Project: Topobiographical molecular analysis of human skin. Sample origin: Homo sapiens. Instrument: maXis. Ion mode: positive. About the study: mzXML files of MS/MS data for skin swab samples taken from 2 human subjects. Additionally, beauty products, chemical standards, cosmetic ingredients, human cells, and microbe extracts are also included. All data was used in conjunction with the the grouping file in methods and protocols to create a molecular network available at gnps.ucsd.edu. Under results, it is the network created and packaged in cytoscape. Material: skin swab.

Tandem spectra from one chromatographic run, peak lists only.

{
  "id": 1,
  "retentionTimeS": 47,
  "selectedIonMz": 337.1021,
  "peak_mz": [116.0469,129.1017,183.1331,198.0508,228.0741,247.0760,251.0798,286.0442,321.3133,337.1030],
  "i": [5,4,5,5,4,5,5,4,4,100]
}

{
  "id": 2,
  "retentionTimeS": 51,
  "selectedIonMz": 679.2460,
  "peak_mz": [192.9747,247.1261,301.6969,337.1035,338.1101,365.1355,366.1363,492.5649,512.2476,602.5159],
  "i": [4,4,6,73,10,100,21,4,4,5]
}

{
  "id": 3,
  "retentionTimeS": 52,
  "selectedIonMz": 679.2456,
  "peak_mz": [163.0782,337.1042,338.1050,365.1341,366.1374,367.1425],
  "i": [5,51,17,100,33,5]
}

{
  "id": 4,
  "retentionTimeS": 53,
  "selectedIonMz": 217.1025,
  "peak_mz": [101.0585,105.0319,116.0678,137.0263,155.0670,157.1039,173.0790,194.0724,215.1319,217.1032],
  "i": [4,13,22,4,5,5,6,5,10,100]
}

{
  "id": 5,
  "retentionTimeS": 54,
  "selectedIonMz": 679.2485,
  "peak_mz": [202.0831,284.0668,333.1956,336.1526,337.1028,338.1081,365.1324,366.1391,452.0784,474.0632],
  "i": [5,4,5,5,51,16,100,17,5,4]
}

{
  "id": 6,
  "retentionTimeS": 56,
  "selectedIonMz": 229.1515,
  "peak_mz": [101.0606,105.0315,106.0330,109.0991,110.0690,149.0588,163.9400,188.1166,227.1831,229.1531],
  "i": [9,8,8,11,7,15,8,9,8,100]
}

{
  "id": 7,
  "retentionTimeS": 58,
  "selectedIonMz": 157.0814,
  "peak_mz": [95.0856,97.9679,109.1012,111.0772,115.0083,118.9996,132.0779,137.0268,155.0350,157.0822],
  "i": [9,7,14,8,7,9,8,9,8,100]
}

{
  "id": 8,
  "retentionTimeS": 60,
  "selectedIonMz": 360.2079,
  "peak_mz": [105.0334,106.0348,163.0737,164.0768,185.1621,186.1669,209.0439,213.1542,261.1419],
  "i": [22,7,100,16,9,6,5,8,5]
}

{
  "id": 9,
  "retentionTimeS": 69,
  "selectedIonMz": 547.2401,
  "peak_mz": [118.0645,132.0761,144.0791,146.0589,159.0902,170.0598,188.0692,189.0720,205.0963,206.0982],
  "i": [6,5,10,32,5,8,74,16,100,11]
}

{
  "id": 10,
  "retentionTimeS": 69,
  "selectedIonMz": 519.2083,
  "peak_mz": [118.0638,132.0797,144.0795,146.0587,147.0621,159.0886,188.0684,189.0712,205.0956,206.0985],
  "i": [13,5,10,23,7,7,59,13,100,14]
}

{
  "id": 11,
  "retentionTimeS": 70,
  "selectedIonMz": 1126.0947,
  "peak_mz": [146.0573,188.0694,189.0717,205.0961,206.0972,922.0096,923.0118],
  "i": [18,79,10,100,12,43,9]
}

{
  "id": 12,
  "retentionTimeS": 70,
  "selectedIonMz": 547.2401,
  "peak_mz": [118.0642,132.0806,144.0793,146.0589,147.0615,159.0900,188.0695,189.0726,205.0963,206.0997],
  "i": [10,4,8,20,5,5,68,9,100,12]
}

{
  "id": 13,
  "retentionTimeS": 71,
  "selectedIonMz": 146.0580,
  "peak_mz": [105.0364,115.0528,116.0498,117.0560,118.0636,119.0676,123.0810,143.0736,144.0793,146.0590],
  "i": [8,10,8,25,87,22,7,17,100,65]
}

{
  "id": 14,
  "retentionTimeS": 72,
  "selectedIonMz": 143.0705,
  "peak_mz": [115.0519,115.9976,116.0509,116.0542,117.0550,118.0666,119.0351,125.9839,127.0497,143.0718],
  "i": [100,14,19,34,27,36,15,14,15,65]
}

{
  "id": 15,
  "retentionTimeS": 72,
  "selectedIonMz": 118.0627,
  "peak_mz": [89.0430,90.0420,91.0526,92.0586,93.0667,102.0885,103.1055,115.0544,116.0757,118.0641],
  "i": [6,4,6,6,4,5,6,5,5,100]
}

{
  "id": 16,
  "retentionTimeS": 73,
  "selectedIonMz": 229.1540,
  "peak_mz": [105.0305,116.0695,117.0729,149.0551,155.9573,163.9418,181.9480,191.1534,227.0786,229.1542],
  "i": [7,100,7,8,6,8,6,6,10,31]
}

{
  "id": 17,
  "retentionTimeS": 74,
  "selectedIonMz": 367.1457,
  "peak_mz": [143.0709,146.0573,243.0941,349.1382,350.1412,365.1346],
  "i": [5,6,4,8,5,100]
}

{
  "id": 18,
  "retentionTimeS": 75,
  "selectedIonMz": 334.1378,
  "peak_mz": [105.0326,106.0343,132.0818,144.0882,149.0575,150.0621,188.0718,205.0959,246.1519,317.1119],
  "i": [23,7,6,7,100,12,15,9,7,11]
}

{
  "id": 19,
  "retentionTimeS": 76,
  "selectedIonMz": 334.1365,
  "peak_mz": [105.0329,144.0750,149.0575,150.0617,159.0900,170.0530,188.0747,223.1064,253.0303,317.1148],
  "i": [28,13,100,23,13,15,11,9,9,22]
}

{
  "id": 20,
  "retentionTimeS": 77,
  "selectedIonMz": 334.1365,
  "peak_mz": [105.0316,106.0364,142.0619,148.8933,149.0580,150.0616,151.0588,188.0719,273.0738,317.1081],
  "i": [17,13,8,9,100,16,8,9,10,10]
}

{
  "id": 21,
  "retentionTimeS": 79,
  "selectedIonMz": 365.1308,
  "peak_mz": [118.0667,124.0512,156.0750,167.0685,229.1563,231.1671,256.1711,284.0704,350.8557,365.1333],
  "i": [2,4,5,12,3,3,3,3,3,100]
}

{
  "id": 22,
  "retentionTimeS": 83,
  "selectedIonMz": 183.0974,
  "peak_mz": [97.9674,109.0596,123.0778,133.0278,138.0515,141.9554,165.0890,177.9771,181.0838,183.0981],
  "i": [10,3,4,5,11,5,5,3,3,100]
}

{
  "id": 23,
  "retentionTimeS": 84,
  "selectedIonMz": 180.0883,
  "peak_mz": [125.0955,141.9563,143.1053,144.1079,159.9648,162.1603,165.0884,171.0836,178.0917,180.0884],
  "i": [35,24,58,16,17,14,13,100,21,67]
}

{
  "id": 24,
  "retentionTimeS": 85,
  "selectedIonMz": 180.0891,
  "peak_mz": [97.9666,125.0956,141.9552,143.1075,144.0648,151.0676,162.0767,171.0850,172.0910,180.0903],
  "i": [18,23,15,44,18,17,14,74,14,100]
}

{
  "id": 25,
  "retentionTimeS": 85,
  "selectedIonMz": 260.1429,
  "peak_mz": [125.0933,130.0490,132.0993,143.1053,171.0840,172.0905,180.0892,181.0510,199.0603,243.0291],
  "i": [21,11,28,22,20,16,100,13,12,16]
}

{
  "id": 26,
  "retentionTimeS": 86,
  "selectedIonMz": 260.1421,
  "peak_mz": [125.0951,132.1009,143.1048,171.0843,173.0464,180.0889,199.0640,217.0727,243.0328,245.0678],
  "i": [12,26,25,35,10,100,16,11,11,9]
}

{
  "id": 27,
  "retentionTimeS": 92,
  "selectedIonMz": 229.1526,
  "peak_mz": [105.0334,114.0996,116.0694,117.0730,118.0833,149.0568,151.0359,183.1111,184.1141,229.1533],
  "i": [5,4,100,11,12,11,5,16,7,44]
}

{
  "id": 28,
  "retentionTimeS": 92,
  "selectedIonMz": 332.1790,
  "peak_mz": [105.0334,125.0741,149.0582,150.0610,173.0910,187.1039,198.1178,226.0548,229.1442,235.1205],
  "i": [9,6,100,19,9,14,7,6,7,6]
}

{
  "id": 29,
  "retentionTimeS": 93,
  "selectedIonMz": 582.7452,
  "peak_mz": [103.0550,110.0701,241.1399,337.1024,338.1132,365.1391,366.1276,573.5806,581.1669,582.7479],
  "i": [7,22,8,10,9,9,10,8,8,100]
}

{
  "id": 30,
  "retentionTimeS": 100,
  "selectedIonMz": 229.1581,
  "peak_mz": [105.0309,116.0701,117.0706,123.0444,167.0692,169.0799,181.0812,193.0806,193.1227,199.0535],
  "i": [11,100,17,9,63,12,17,12,10,10]
}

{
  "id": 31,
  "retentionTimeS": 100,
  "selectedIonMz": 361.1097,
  "peak_mz": [105.0315,125.0199,140.0447,155.0696,163.0738,164.0770,181.0513,199.0587,200.0602,278.0739],
  "i": [39,9,16,26,100,19,10,37,8,7]
}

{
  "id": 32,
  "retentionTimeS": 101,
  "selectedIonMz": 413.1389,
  "peak_mz": [110.0689,156.0738,273.1296,321.0992,329.1003,349.0060,395.1890,403.1615,411.1241,413.1378],
  "i": [13,7,8,6,9,6,18,7,7,100]
}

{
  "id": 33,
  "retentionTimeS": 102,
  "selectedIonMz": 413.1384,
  "peak_mz": [111.0427,212.1027,225.1122,257.0179,334.1145,361.1550,395.1961,396.1932,411.1266,413.1400],
  "i": [7,8,8,10,8,10,21,15,30,100]
}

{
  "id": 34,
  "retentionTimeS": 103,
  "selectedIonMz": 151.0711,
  "peak_mz": [95.0526,105.0336,113.0951,113.9615,119.0515,125.0944,132.0001,136.0162,149.0588,151.0706],
  "i": [8,26,9,11,10,9,9,9,100,17]
}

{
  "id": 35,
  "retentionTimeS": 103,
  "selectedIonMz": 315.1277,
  "peak_mz": [105.0321,149.0589,150.0613,151.0627,177.0896,313.1591],
  "i": [19,100,8,6,7,18]
}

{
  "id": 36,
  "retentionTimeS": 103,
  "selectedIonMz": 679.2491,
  "peak_mz": [195.0819,337.1038,338.1057,339.1112,365.1352,366.1347,367.1462,386.9211,483.2104,514.9233],
  "i": [7,92,18,14,100,33,9,6,6,6]
}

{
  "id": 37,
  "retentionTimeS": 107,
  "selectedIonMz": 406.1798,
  "peak_mz": [110.0703,183.1106,211.1072,239.1131,301.1304,388.1720,388.6740,397.1754,397.6732,406.1810],
  "i": [53,44,31,19,66,37,32,50,25,100]
}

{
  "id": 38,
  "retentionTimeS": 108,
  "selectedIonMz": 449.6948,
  "peak_mz": [106.0482,110.0710,183.1125,234.1107,397.1759,440.6918,441.1844,441.6837,444.2113,449.6978],
  "i": [24,19,21,12,20,29,41,17,20,100]
}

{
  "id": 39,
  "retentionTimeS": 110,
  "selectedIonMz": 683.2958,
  "peak_mz": [110.0698,121.0404,239.1135,280.1318,337.1043,338.1081,365.1321,366.1370,367.1440,683.2978],
  "i": [36,12,14,13,19,16,39,33,14,100]
}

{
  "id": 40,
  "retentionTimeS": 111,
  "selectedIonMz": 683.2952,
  "peak_mz": [110.0719,183.1120,337.1018,365.1330,366.1410,367.1370,407.4404,561.5688,675.8261,683.2971],
  "i": [8,13,17,25,37,12,8,8,8,100]
}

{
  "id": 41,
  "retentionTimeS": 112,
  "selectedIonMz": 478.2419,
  "peak_mz": [130.0847,239.1456,281.0190,321.1135,475.9742,476.1229,476.2325,476.2823,476.5764,478.2454],
  "i": [9,9,7,12,8,8,9,8,8,100]
}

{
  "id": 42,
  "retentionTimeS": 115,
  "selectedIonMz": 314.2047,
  "peak_mz": [105.0323,132.0710,149.0587,150.0608,165.0926,169.1359,173.1119,177.0901,215.1370,312.1476],
  "i": [47,6,100,14,6,7,6,14,11,9]
}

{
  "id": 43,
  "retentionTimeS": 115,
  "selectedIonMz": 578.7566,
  "peak_mz": [110.0703,183.1118,189.0864,267.1170,337.1068,338.1045,365.1327,536.2463,576.9515,578.7585],
  "i": [5,5,4,6,8,8,8,4,5,100]
}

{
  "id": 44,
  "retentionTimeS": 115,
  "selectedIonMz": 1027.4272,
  "peak_mz": [110.0701,211.1151,239.1141,381.1758,490.2359,508.2508,509.2528,518.2370,536.2449,1027.4330],
  "i": [34,7,12,8,8,24,7,7,14,100]
}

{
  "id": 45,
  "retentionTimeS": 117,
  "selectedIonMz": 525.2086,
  "peak_mz": [110.0708,213.1136,225.1095,312.1597,365.1355,484.2690,514.2145,514.7189,523.2836,525.2106],
  "i": [32,17,14,13,24,12,13,18,15,100]
}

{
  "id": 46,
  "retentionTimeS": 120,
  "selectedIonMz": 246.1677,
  "peak_mz": [132.0995,144.0976,144.9916,186.1066,186.1397,187.0964,199.1778,201.1032,223.1585,246.1688],
  "i": [12,9,7,10,8,30,7,7,7,100]
}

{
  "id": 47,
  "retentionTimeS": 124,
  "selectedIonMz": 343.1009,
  "peak_mz": [105.0329,123.0434,163.0742,164.0765,165.0536,181.0491,190.1457,193.0500,199.1797,329.1698],
  "i": [45,10,100,19,9,24,9,25,8,10]
}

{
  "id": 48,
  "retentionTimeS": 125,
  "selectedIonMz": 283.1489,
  "peak_mz": [92.0605,120.0798,141.0518,169.0474,171.0953,225.1111,244.0599,265.1414,281.1394,283.1502],
  "i": [6,7,6,7,15,8,6,14,7,100]
}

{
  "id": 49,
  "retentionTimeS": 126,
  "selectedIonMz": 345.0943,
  "peak_mz": [105.0320,123.0419,136.0729,163.0739,164.0775,193.0477,194.0515,223.0590,327.0873,345.0901],
  "i": [42,8,7,100,24,21,6,7,14,10]
}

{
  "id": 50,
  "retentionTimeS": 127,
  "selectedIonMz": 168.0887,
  "peak_mz": [117.0893,121.0511,124.0179,131.1048,132.0638,147.0319,149.1163,150.1189,151.1156,168.0899],
  "i": [14,5,4,17,5,5,70,6,6,100]
}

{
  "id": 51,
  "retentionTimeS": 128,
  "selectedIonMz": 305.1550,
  "peak_mz": [94.0397,122.0354,137.0586,138.0614,152.0605,197.0559,223.0775,253.0858,285.2747,305.1559],
  "i": [12,27,100,13,8,5,5,5,5,65]
}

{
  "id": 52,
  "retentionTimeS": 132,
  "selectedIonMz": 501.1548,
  "peak_mz": [110.0680,129.1015,153.0533,167.1167,182.0769,249.1017,283.1495,407.8774,498.1523,501.1550],
  "i": [7,11,9,9,7,7,11,6,9,100]
}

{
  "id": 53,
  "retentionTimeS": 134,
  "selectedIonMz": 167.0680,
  "peak_mz": [106.0391,121.9673,123.0426,123.0828,125.0540,136.0440,149.1129,151.0764,152.0613,167.0690],
  "i": [13,9,13,14,18,9,13,19,9,100]
}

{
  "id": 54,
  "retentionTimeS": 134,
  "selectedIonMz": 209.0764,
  "peak_mz": [105.0307,131.0834,149.0579,178.0594,179.0318,192.1012,193.1291,194.0587,195.0603,209.0775],
  "i": [4,5,10,9,5,6,5,16,4,100]
}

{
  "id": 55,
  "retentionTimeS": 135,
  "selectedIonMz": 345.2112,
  "peak_mz": [105.0323,110.0343,125.0582,153.0531,154.0604,163.0740,185.0798,186.0814,214.1183,246.1429],
  "i": [15,11,25,15,15,13,100,11,25,19]
}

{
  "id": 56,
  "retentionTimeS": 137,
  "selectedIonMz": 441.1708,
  "peak_mz": [107.0466,133.0506,136.0741,229.0717,308.1662,354.8390,365.2090,432.1721,439.2353,441.1706],
  "i": [7,7,11,8,7,8,7,8,8,100]
}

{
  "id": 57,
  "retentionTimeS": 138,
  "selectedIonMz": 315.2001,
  "peak_mz": [105.0320,106.0356,149.0582,150.0616,175.1153,186.1206,188.1032,251.0879,313.1596,315.2000],
  "i": [40,9,100,14,10,8,7,7,17,51]
}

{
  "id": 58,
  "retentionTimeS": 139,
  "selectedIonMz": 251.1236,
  "peak_mz": [136.0811,144.9891,168.0871,171.1086,179.0555,194.0724,195.0763,205.0900,249.1488,251.1254],
  "i": [8,9,9,9,8,8,8,9,12,100]
}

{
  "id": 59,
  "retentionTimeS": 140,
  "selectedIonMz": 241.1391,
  "peak_mz": [129.0703,132.0997,143.1064,144.0967,145.0457,197.1267,198.1331,239.0853,239.1205,241.1396],
  "i": [12,59,10,18,11,92,10,10,14,100]
}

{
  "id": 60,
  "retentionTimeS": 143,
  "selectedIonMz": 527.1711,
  "peak_mz": [105.0349,110.0718,251.1191,267.1174,281.1361,318.1771,339.1466,465.1732,466.2386,527.1708],
  "i": [9,12,9,18,15,9,9,10,9,100]
}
